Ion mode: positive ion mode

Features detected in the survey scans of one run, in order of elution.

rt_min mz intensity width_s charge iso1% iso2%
15.62 453.795 1.8e1 5 - - -
15.62 509.278 1.7e1 6 - - -
15.63 690.684 4.3e1 9 - - -
15.63 647.629 4.1e1 6 - - -
15.63 583.589 4.1e1 8 - - -
15.63 700.680 3.7e1 9 - - -
15.63 615.561 3.0e1 16 - - -
15.63 687.652 3.0e1 11 - - -
15.63 442.446 1.6e1 7 - - -
15.63 447.242 1.6e1 5 - - -
15.64 505.245 8.3e1 8 - - -
15.64 630.588 6.1e1 10 - - -
15.64 600.545 5.5e1 13 - - -
15.64 649.644 4.1e1 10 - - -
15.64 692.703 3.8e1 6 - - -
15.64 511.505 3.7e1 5 - - -
15.64 468.460 3.1e1 5 - - -
15.64 671.625 3.0e1 6 - - -
15.64 114.012 1.7e1 12 - - -
15.64 505.445 1.6e1 5 - - -
15.64 638.645 6.9e1 14 - - -
15.64 532.482 5.4e1 14 - - -
15.64 506.474 5.3e1 7 - - -
15.64 642.591 4.9e1 4 - - -
15.64 528.542 4.3e1 12 - - -
15.64 511.495 3.5e1 5 - - -
15.64 625.647 3.2e1 6 - - -
15.64 478.430 3.1e1 5 - - -
15.64 653.675 2.3e1 3 - - -
15.64 542.459 2.3e1 5 - - -
15.64 693.693 2.1e1 3 - - -
15.65 574.527 8.5e1 24 - - -
15.65 523.501 5.2e1 10 - - -
15.65 549.515 4.6e1 9 - - -
15.65 223.986 4.3e1 10 - - -
15.65 480.452 3.9e1 8 - - -
15.65 547.503 3.4e1 16 - - -
15.65 684.637 3.4e1 6 - - -
15.65 597.608 3.4e1 6 - - -
15.65 663.645 3.0e1 4 - - -
15.65 544.479 2.6e1 4 - - -
15.65 559.500 2.2e1 10 - - -
15.65 383.279 2.0e1 3 - - -
15.65 493.265 1.9e1 4 - - -
15.65 365.105 1.7e1 5 - - -
15.66 144.982 7.6e1 47 - - -
15.66 567.560 5.8e1 7 - - -
15.66 623.625 5.1e1 6 - - -
15.66 532.476 5.1e1 5 - - -
15.66 570.585 4.4e1 4 - - -
15.66 527.540 3.8e1 5 - - -
15.66 661.631 3.6e1 6 - - -
15.66 243.881 3.0e1 5 - - -
15.67 588.536 7.3e1 6 - - -
15.67 676.670 6.5e1 25 1 44 -
15.67 539.531 6.5e1 22 - - -
15.67 558.509 4.7e1 4 - - -
15.67 598.524 3.3e1 4 - - -
15.68 313.267 7.8e1 10 - - -
15.68 512.512 7.6e1 20 - - -
15.68 596.594 7.4e1 5 - - -
15.68 609.618 5.3e1 5 - - -
15.68 506.466 4.6e1 5 - - -
15.68 492.448 4.1e1 14 - - -
15.68 518.468 3.8e1 4 - - -
15.68 680.693 3.4e1 4 - - -
15.68 399.313 1.8e1 5 - - -
15.69 630.597 6.6e1 6 - - -
15.69 660.634 6.6e1 6 - - -
15.69 498.505 5.8e1 6 - - -
15.69 484.475 5.1e1 2 - - -
15.69 633.614 4.8e1 4 - - -
15.69 691.678 2.9e1 16 - - -
15.69 714.680 2.8e1 7 - - -
15.69 616.569 6.9e1 3 - - -
15.69 496.475 6.0e1 5 - - -
15.70 614.563 5.8e1 10 - - -
15.70 577.556 5.7e1 8 - - -
15.70 494.466 5.4e1 6 1 47 -
15.70 182.959 5.2e1 4 - - -
15.70 591.566 5.1e1 9 - - -
15.70 146.978 3.2e1 5 - - -
15.70 673.649 2.8e1 10 - - -
15.70 559.482 2.3e1 5 - - -
15.70 493.445 2.2e1 6 - - -
15.71 520.489 5.5e1 3 - - -
15.71 556.564 4.1e1 5 - - -
15.71 702.687 3.4e1 8 - - -
15.71 675.639 3.2e1 4 - - -
15.71 158.961 2.2e1 4 - - -
15.71 640.560 2.1e1 3 - - -
15.72 652.657 6.0e1 14 - - -
15.72 603.567 4.4e1 4 - - -
15.72 544.487 3.6e1 3 - - -
15.72 509.485 3.5e1 12 - - -
15.72 659.627 3.3e1 3 - - -
15.73 621.598 6.6e1 3 - - -
15.73 141.985 5.1e1 15 - - -
15.73 572.521 5.0e1 7 - - -
15.73 692.685 3.8e1 3 - - -
15.73 686.650 3.7e1 3 - - -
15.73 101.010 2.4e1 10 - - -
15.73 490.434 2.0e1 5 - - -
15.74 650.648 8.3e1 14 1 56 -
15.74 690.676 6.1e1 10 - - -
15.74 666.681 5.6e1 7 - - -
15.74 714.666 3.0e1 7 - - -
15.74 712.671 3.0e1 7 - - -
15.74 507.470 2.8e1 4 - - -
15.74 718.710 2.8e1 7 - - -
15.75 140.994 7.0e1 22 - - -
15.75 617.577 4.7e1 10 - - -
15.75 700.668 3.5e1 6 - - -
15.75 103.959 1.9e1 7 - - -
15.75 760.743 1.8e1 4 - - -
15.75 624.636 7.9e1 6 1 55 -
15.75 644.607 6.7e1 25 - - -
15.75 541.543 5.0e1 23 - - -
15.75 484.480 4.5e1 5 - - -
15.75 629.573 4.1e1 5 - - -
15.75 466.428 2.3e1 5 - - -
15.75 456.444 2.3e1 4 - - -
15.76 570.571 5.1e1 4 - - -
15.76 633.608 4.0e1 5 - - -
15.76 568.438 3.5e1 5 - - -
15.77 534.504 7.9e1 9 1 47 -
15.77 565.541 6.8e1 6 - - -
15.77 537.522 4.5e1 4 - - -
15.77 475.236 2.3e1 3 - - -
15.77 516.438 2.1e1 3 - - -
15.78 610.616 8.4e1 18 - - -
15.78 630.589 8.2e1 5 - - -
15.78 579.562 7.0e1 26 - - -
15.78 664.669 6.8e1 13 - - -
15.78 658.622 6.3e1 12 - - -
15.78 586.538 5.1e1 3 - - -
15.78 645.614 3.7e1 4 - - -
15.78 679.679 2.5e1 2 - - -
15.78 530.250 2.3e1 5 - - -
15.78 408.340 1.7e1 3 - - -
15.79 662.650 8.7e1 15 - - -
15.79 532.482 5.3e1 9 - - -
15.79 649.632 4.6e1 3 - - -
15.79 623.611 4.4e1 3 - - -
15.79 684.639 3.7e1 6 - - -
15.79 521.484 3.5e1 20 - - -
15.79 115.967 3.0e1 5 - - -
15.79 655.577 2.6e1 5 - - -
15.79 142.991 2.3e1 4 - - -
15.79 736.719 1.8e1 3 - - -
15.79 481.456 1.7e1 6 - - -
15.80 498.492 5.7e1 7 - - -
15.80 182.962 5.2e1 12 - - -
15.80 397.211 4.8e1 5 - - -
15.80 527.528 3.8e1 12 - - -
15.80 673.632 3.3e1 8 - - -
15.80 714.676 2.8e1 5 - - -
15.80 653.670 2.6e1 4 - - -
15.80 567.567 7.3e1 14 - - -
15.80 660.626 7.1e1 8 - - -
15.80 591.557 5.9e1 6 - - -
15.80 520.485 5.9e1 5 - - -
15.80 575.521 5.6e1 4 - - -
15.80 480.431 4.3e1 7 - - -
15.80 570.595 3.1e1 8 - - -
15.80 705.693 2.4e1 5 - - -
15.80 657.602 2.1e1 5 - - -
15.81 577.547 7.3e1 16 - - -
15.81 313.271 5.2e1 3 - - -
15.81 513.514 2.9e1 11 - - -
15.81 339.344 2.3e1 7 - - -
15.82 688.659 4.7e1 3 - - -
15.82 639.641 4.7e1 7 - - -
15.82 601.534 4.1e1 3 - - -
15.82 511.504 3.9e1 8 - - -
15.82 146.981 3.8e1 8 - - -
15.82 487.358 2.7e1 5 - - -
15.82 698.644 2.6e1 4 - - -
15.82 469.456 1.7e1 5 - - -
15.83 111.520 6.8e1 13 - - -
15.83 621.611 5.0e1 5 - - -
15.83 505.249 4.6e1 8 - - -
15.83 478.432 2.7e1 10 - - -
15.83 730.714 2.5e1 5 - - -
15.84 593.585 6.4e1 2 - - -
15.84 678.673 5.7e1 3 - - -
15.84 656.606 4.5e1 3 - - -
15.84 587.533 4.4e1 8 - - -
15.84 158.966 3.5e1 15 - - -
15.84 113.014 3.3e1 21 - - -
15.84 530.465 2.9e1 5 - - -
15.84 369.289 1.8e1 5 - - -
15.84 475.246 1.7e1 3 - - -
15.85 600.541 5.8e1 14 - - -
15.85 603.559 5.4e1 9 - - -
15.85 537.519 4.6e1 2 - - -
15.85 145.954 3.6e1 5 - - -
15.85 615.552 3.6e1 3 - - -
15.85 504.448 2.8e1 5 - - -
15.86 674.649 6.5e1 27 - - -
